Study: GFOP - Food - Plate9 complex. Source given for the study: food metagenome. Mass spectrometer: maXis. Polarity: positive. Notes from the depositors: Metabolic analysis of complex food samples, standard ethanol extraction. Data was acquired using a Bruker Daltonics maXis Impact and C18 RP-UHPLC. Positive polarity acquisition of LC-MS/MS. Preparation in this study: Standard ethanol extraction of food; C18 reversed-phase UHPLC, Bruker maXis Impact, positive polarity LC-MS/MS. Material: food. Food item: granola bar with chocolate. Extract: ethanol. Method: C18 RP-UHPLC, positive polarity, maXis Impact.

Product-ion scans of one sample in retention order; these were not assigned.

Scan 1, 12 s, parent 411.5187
x: [395.201, 377.194, 244.068, 235.140, 234.133, 234.095, 232.117, 217.126, 216.122, 216.081, 214.102, 198.113]
RelativeIntensity: [37, 60, 62, 58, 326, 37, 84, 157, 999, 37, 38, 188]

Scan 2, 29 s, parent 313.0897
x: [313.089, 311.073, 294.093, 293.120, 265.123, 248.090, 221.040, 185.043, 180.088, 165.054, 152.072, 151.046, 149.059, 149.019, 147.044, 144.058, 137.074, 136.075, 134.061, 133.083, 132.079, 130.053, 127.038, 123.045, 120.080, 119.049, 91.053, 84.046]
RelativeIntensity: [999, 370, 42, 30, 46, 53, 52, 83, 66, 148, 32, 32, 62, 45, 33, 32, 39, 237, 70, 40, 79, 48, 54, 148, 86, 93, 43, 57]

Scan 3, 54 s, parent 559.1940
x: [378.088, 377.085, 206.101, 205.097, 203.053, 189.074, 188.071, 163.038, 159.090, 146.060]
RelativeIntensity: [31, 117, 30, 304, 38, 154, 999, 89, 49, 111]

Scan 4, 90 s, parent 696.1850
x: [362.094, 361.090, 343.081, 339.109, 215.053, 169.027, 148.046, 147.044]
RelativeIntensity: [111, 999, 55, 77, 113, 68, 73, 727]

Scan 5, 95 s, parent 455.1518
x: [455.153, 361.091, 279.036, 147.043]
RelativeIntensity: [999, 98, 41, 123]

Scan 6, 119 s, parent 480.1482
x: [480.149, 374.109, 363.081, 347.102, 163.034, 147.039]
RelativeIntensity: [999, 87, 44, 130, 90, 77]

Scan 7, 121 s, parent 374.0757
x: [255.017, 215.054, 164.041, 163.039, 145.027, 135.043]
RelativeIntensity: [46, 61, 61, 999, 130, 164]

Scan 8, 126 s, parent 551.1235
x: [447.080, 429.070, 423.080, 411.063, 273.032, 231.018, 196.094, 195.088, 164.043, 163.039, 135.042]
RelativeIntensity: [53, 96, 58, 89, 68, 73, 84, 606, 206, 999, 55]

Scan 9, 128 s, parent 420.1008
x: [411.062, 387.057, 359.068, 273.026, 267.038, 255.019, 249.020, 237.013, 231.012, 203.024, 185.010, 164.039, 163.038, 151.036, 145.029, 135.040, 117.033]
RelativeIntensity: [122, 70, 58, 241, 58, 55, 60, 57, 67, 63, 55, 110, 999, 61, 150, 95, 78]

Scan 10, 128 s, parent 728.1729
x: [411.063, 378.091, 377.084, 374.076, 355.104, 163.039]
RelativeIntensity: [30, 165, 999, 48, 98, 443]

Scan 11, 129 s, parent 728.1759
x: [622.030, 378.088, 377.085, 374.077, 355.104, 164.044, 163.039]
RelativeIntensity: [47, 129, 999, 47, 85, 71, 430]

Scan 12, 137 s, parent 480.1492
x: [480.147, 374.104, 348.098, 347.096, 147.044, 119.050]
RelativeIntensity: [999, 60, 29, 66, 107, 28]

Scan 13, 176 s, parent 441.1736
x: [441.173, 317.087, 279.118, 185.042]
RelativeIntensity: [999, 54, 88, 75]

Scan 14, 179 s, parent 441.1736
x: [441.173, 317.084, 279.121, 201.037, 185.044, 163.039, 147.046]
RelativeIntensity: [999, 148, 56, 37, 36, 98, 39]

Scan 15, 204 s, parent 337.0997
x: [163.039, 148.050, 147.044, 119.047, 117.032]
RelativeIntensity: [238, 60, 999, 101, 34]

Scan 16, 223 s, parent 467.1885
x: [467.189, 465.175, 465.132, 447.159, 339.107, 327.111, 321.093, 303.046, 302.109, 289.071]
RelativeIntensity: [999, 393, 47, 62, 30, 29, 37, 39, 29, 55]

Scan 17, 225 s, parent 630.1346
x: [521.064, 503.054, 487.081, 476.082, 419.027, 395.029, 377.014, 365.078, 334.064, 332.103, 331.102, 325.032, 324.017, 304.061, 303.050, 237.027, 219.016, 203.024, 145.045, 129.052, 85.029]
RelativeIntensity: [145, 112, 74, 71, 171, 243, 152, 67, 167, 80, 999, 162, 96, 76, 730, 74, 90, 98, 65, 137, 180]

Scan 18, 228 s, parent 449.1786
x: [449.178, 288.128, 287.125, 287.056, 217.123]
RelativeIntensity: [251, 185, 999, 41, 32]

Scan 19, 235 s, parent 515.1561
x: [515.158, 380.126, 353.099, 325.110, 297.110, 293.085, 285.114, 277.192, 273.112, 272.106, 265.075, 258.090, 243.051, 241.089, 213.089, 194.056, 191.143, 177.056, 175.073, 163.038, 151.040, 137.057, 127.040, 110.032, 109.028, 97.028, 81.034]
RelativeIntensity: [34, 66, 64, 59, 51, 38, 37, 30, 212, 463, 32, 79, 98, 83, 38, 90, 34, 58, 31, 121, 77, 60, 189, 80, 999, 76, 74]

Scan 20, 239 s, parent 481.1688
x: [481.167, 318.069, 317.067, 302.044, 171.137, 97.029]
RelativeIntensity: [385, 168, 999, 47, 53, 35]

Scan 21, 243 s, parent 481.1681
x: [481.168, 318.069, 317.065, 302.040]
RelativeIntensity: [563, 165, 999, 60]

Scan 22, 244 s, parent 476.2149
x: [318.070, 317.066, 272.064, 271.060]
RelativeIntensity: [36, 336, 158, 999]

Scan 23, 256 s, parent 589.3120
x: [589.311, 587.802, 587.307, 586.803, 586.303, 558.016, 481.264, 462.172, 461.169, 438.247, 437.237, 393.211, 350.187, 349.181, 347.139, 341.190, 311.176, 305.157, 261.131, 230.141, 217.101, 177.110, 133.083, 97.029, 89.060]
RelativeIntensity: [999, 42, 95, 177, 298, 34, 60, 28, 106, 31, 41, 59, 30, 45, 34, 30, 37, 53, 29, 43, 28, 41, 61, 30, 48]

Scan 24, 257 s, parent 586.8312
x: [564.287, 558.016, 547.262, 481.269, 461.172, 437.238, 415.193, 393.209, 349.182, 305.156, 261.131, 217.102, 199.092, 195.122, 177.112, 177.052, 155.070, 133.085, 89.060]
RelativeIntensity: [283, 501, 345, 456, 622, 628, 264, 527, 700, 329, 290, 319, 306, 309, 374, 303, 384, 999, 596]

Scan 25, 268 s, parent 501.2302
x: [501.231, 366.112, 365.105, 363.090, 279.039]
RelativeIntensity: [999, 40, 280, 75, 36]

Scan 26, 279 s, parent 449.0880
x: [449.088, 327.055, 298.044, 297.040, 269.041, 123.046]
RelativeIntensity: [237, 66, 282, 999, 37, 39]

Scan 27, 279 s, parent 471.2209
x: [471.221, 335.093, 86.097]
RelativeIntensity: [999, 146, 53]

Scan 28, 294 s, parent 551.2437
x: [551.244, 431.203, 398.191, 397.689, 397.188, 395.295, 388.184, 381.160, 368.668, 368.164, 360.146, 326.139, 325.166, 321.053, 317.135, 279.039, 271.207, 261.028, 255.040, 254.197, 254.118, 253.194, 237.028, 219.018, 157.102, 145.048, 127.040, 85.029]
RelativeIntensity: [266, 128, 146, 434, 713, 136, 320, 136, 210, 416, 156, 986, 137, 149, 145, 999, 166, 211, 132, 157, 162, 779, 600, 306, 132, 273, 180, 178]

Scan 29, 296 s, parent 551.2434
x: [551.249, 413.308, 398.192, 397.688, 397.189, 395.292, 388.681, 388.180, 381.157, 368.667, 368.167, 360.156, 326.139, 317.135, 279.039, 271.208, 261.029, 255.038, 254.200, 254.114, 253.196, 237.028, 219.018, 201.004, 145.046, 127.038, 113.059, 85.028]
RelativeIntensity: [143, 138, 118, 317, 705, 167, 132, 294, 117, 321, 441, 230, 999, 166, 965, 347, 336, 197, 182, 152, 570, 522, 448, 148, 140, 149, 129, 141]

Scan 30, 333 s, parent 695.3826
x: [354.274, 353.268, 335.258, 279.232, 263.232, 262.225, 261.222, 244.213, 243.211, 233.224, 187.146, 173.133, 163.149, 161.131, 159.115, 149.131, 137.131, 135.116, 133.101, 123.115, 109.100]
RelativeIntensity: [152, 672, 81, 44, 35, 239, 999, 46, 222, 32, 45, 62, 92, 44, 37, 110, 41, 47, 30, 39, 35]

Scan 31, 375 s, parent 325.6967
x: [242.159, 235.153, 234.154, 233.156, 232.149, 224.151, 212.133, 201.164, 198.117, 191.130, 191.108, 189.163, 185.123, 177.045, 173.130, 159.035, 154.084, 151.113, 147.119, 141.020, 135.117, 133.102, 121.102, 109.101, 107.085, 97.991]
RelativeIntensity: [61, 38, 50, 999, 113, 859, 32, 59, 80, 52, 54, 43, 30, 43, 60, 57, 31, 42, 35, 51, 57, 58, 46, 38, 48, 41]

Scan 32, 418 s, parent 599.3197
x: [341.296, 340.293, 339.290, 313.270, 265.252, 261.033, 170.080, 155.009, 135.120, 121.100, 98.984]
RelativeIntensity: [48, 231, 999, 39, 60, 73, 78, 106, 41, 31, 33]

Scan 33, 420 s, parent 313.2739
x: [296.052, 244.013, 240.101, 240.031, 228.980, 216.979, 210.965, 198.969, 190.962, 185.078, 184.073, 180.955, 172.949, 167.044, 167.022, 162.948, 158.041, 154.943, 149.057, 149.014, 131.003, 124.999, 112.990, 104.106]
RelativeIntensity: [84, 67, 107, 76, 200, 248, 115, 181, 91, 110, 999, 175, 86, 100, 161, 87, 103, 114, 175, 257, 208, 158, 147, 195]

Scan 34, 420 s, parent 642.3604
x: [588.329, 560.327, 559.320, 558.322, 540.306, 480.309, 341.300, 340.294, 339.290, 313.276, 294.074, 220.035, 206.101, 188.091, 184.075, 170.080, 152.068, 140.071, 122.061]
RelativeIntensity: [52, 35, 121, 405, 127, 37, 38, 217, 999, 38, 97, 66, 162, 320, 35, 81, 56, 82, 86]

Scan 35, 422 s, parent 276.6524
x: [256.002, 228.980, 216.979, 210.969, 198.968, 195.080, 190.964, 189.055, 184.074, 180.957, 172.951, 167.087, 162.945, 154.942, 149.013, 139.033, 136.932, 131.050, 131.000, 124.999, 118.920, 112.990, 104.107]
RelativeIntensity: [113, 230, 328, 150, 321, 139, 213, 723, 999, 335, 204, 191, 185, 207, 171, 160, 165, 166, 298, 214, 171, 172, 561]

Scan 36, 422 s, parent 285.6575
x: [246.990, 228.978, 216.977, 201.053, 198.970, 190.961, 185.076, 184.074, 180.956, 172.951, 154.942, 149.017, 136.930, 135.045, 131.002, 124.998, 112.991, 104.106, 98.977]
RelativeIntensity: [163, 232, 674, 691, 756, 188, 160, 999, 275, 194, 306, 184, 199, 226, 420, 247, 562, 705, 182]

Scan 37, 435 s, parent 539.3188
x: [539.319, 537.341, 513.357, 497.354, 496.348, 495.349, 485.261, 470.856, 451.356, 252.174, 189.166, 121.102]
RelativeIntensity: [999, 105, 59, 79, 191, 346, 75, 57, 76, 44, 76, 48]

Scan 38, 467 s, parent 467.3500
x: [467.351, 355.214, 177.114, 133.086]
RelativeIntensity: [999, 32, 31, 72]

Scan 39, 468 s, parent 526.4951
x: [526.495, 383.364, 342.310, 326.302, 255.244, 185.173, 184.169, 184.073, 184.047, 127.111, 104.105]
RelativeIntensity: [999, 32, 32, 73, 34, 98, 877, 200, 34, 31, 36]

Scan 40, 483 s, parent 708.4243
x: [708.428, 706.441, 705.926, 705.494, 705.433, 565.276, 437.248, 349.183, 305.158, 284.263, 283.264, 184.077, 177.107, 137.063, 133.084]
RelativeIntensity: [999, 61, 76, 55, 79, 41, 48, 49, 46, 149, 622, 49, 41, 55, 78]

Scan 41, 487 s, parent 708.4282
x: [708.425, 706.504, 706.429, 705.925, 705.417, 481.254, 349.186, 305.151, 285.272, 284.268, 283.263, 184.073, 177.115, 155.071, 133.085, 89.059]
RelativeIntensity: [999, 38, 40, 79, 110, 23, 24, 30, 25, 137, 558, 89, 32, 29, 35, 32]

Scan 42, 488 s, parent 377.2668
x: [377.267, 355.211, 338.213, 337.202, 320.202, 319.196, 197.121, 167.021, 149.010, 131.001, 81.074]
RelativeIntensity: [999, 52, 178, 280, 79, 118, 53, 88, 103, 56, 55]

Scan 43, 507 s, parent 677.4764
x: [677.483, 353.266, 350.761, 350.258, 184.078]
RelativeIntensity: [999, 313, 108, 346, 102]

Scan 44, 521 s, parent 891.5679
x: [891.565, 285.269, 284.265, 283.263, 184.073, 133.087]
RelativeIntensity: [999, 10, 43, 40, 15, 9]

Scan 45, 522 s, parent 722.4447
x: [722.445, 393.215, 365.110, 331.170, 312.298, 311.294, 184.073]
RelativeIntensity: [999, 59, 77, 47, 116, 595, 91]

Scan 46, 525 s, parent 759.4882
x: [759.488, 722.942, 615.570, 339.292, 312.300, 311.298, 283.265, 203.050, 185.076, 184.073]
RelativeIntensity: [999, 22, 18, 22, 16, 58, 22, 16, 36, 440]

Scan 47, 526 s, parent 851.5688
x: [851.570, 849.549, 848.625, 666.588, 665.587, 285.270, 284.265, 283.262, 186.075, 184.075, 133.085]
RelativeIntensity: [999, 7, 8, 11, 16, 13, 67, 58, 8, 38, 7]

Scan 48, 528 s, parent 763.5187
x: [763.519, 761.580, 761.468, 760.580, 625.520, 285.273, 284.264, 283.263, 185.075, 184.073]
RelativeIntensity: [999, 12, 18, 16, 7, 11, 20, 44, 10, 178]

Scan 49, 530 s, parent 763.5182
x: [763.515, 761.591, 761.501, 760.584, 760.486, 625.526, 283.271, 185.079, 184.072]
RelativeIntensity: [490, 64, 47, 83, 72, 34, 41, 52, 999]

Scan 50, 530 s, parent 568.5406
x: [568.541, 551.523, 456.454, 383.370, 382.365, 310.312, 282.277, 171.157, 170.154, 113.097]
RelativeIntensity: [999, 27, 23, 19, 59, 32, 18, 88, 560, 19]

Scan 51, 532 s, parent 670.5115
x: [623.029, 622.026, 284.268, 283.262, 283.205, 283.093, 133.083, 89.059]
RelativeIntensity: [31, 57, 253, 999, 36, 73, 53, 48]
